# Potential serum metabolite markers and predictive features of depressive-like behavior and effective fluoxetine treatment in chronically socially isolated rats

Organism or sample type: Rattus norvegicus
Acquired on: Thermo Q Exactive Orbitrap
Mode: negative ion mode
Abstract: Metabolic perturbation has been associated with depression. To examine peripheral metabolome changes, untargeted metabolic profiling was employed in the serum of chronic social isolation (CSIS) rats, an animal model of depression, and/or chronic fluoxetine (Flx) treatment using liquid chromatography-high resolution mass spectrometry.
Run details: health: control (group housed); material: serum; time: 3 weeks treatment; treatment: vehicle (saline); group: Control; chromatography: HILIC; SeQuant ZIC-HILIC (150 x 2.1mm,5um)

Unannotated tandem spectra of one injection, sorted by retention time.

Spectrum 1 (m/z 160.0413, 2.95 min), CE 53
160.042: 999, 116.052: 34, 118.032: 32, 58.030: 28, 92.052: 24

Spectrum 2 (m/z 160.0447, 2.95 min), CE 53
160.041: 999, 116.052: 62, 91.973: 49, 118.031: 47, 58.030: 47, 92.051: 44, 91.977: 23, 95.010: 22

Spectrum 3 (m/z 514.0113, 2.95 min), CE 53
193.051: 999, 160.041: 645, 134.039: 603, 178.028: 298, 273.005: 257, 52.893: 137

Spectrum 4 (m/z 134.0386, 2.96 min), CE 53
134.040: 999, 123.129: 375, 111.302: 363, 114.185: 353, 66.443: 349, 95.820: 334, 101.803: 315, 77.836: 308, 72.346: 300

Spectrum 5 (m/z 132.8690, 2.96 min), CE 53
132.869: 999, 91.975: 88, 75.009: 86, 71.014: 85, 87.045: 77, 57.034: 75, 72.993: 70, 89.084: 57

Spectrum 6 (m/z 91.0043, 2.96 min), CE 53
52.925: 999, 73.849: 971, 78.324: 901, 86.073: 888, 80.814: 815

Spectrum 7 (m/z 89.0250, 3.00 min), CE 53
89.025: 999, 71.014: 26, 87.009: 16

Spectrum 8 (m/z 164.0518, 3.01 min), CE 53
91.974: 999, 120.055: 682, 66.010: 621, 132.123: 589, 123.922: 586, 122.996: 577, 50.002: 415

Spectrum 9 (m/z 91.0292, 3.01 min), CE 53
91.029: 999, 69.821: 190, 62.833: 172, 56.682: 165, 57.123: 154

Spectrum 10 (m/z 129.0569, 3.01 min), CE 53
84.944: 999, 52.938: 408

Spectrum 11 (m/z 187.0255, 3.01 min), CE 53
125.026: 999, 115.022: 820, 187.026: 596, 99.046: 378, 124.127: 354

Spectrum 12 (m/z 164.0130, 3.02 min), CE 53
66.010: 999, 120.055: 789, 77.062: 452, 67.952: 368, 50.941: 361
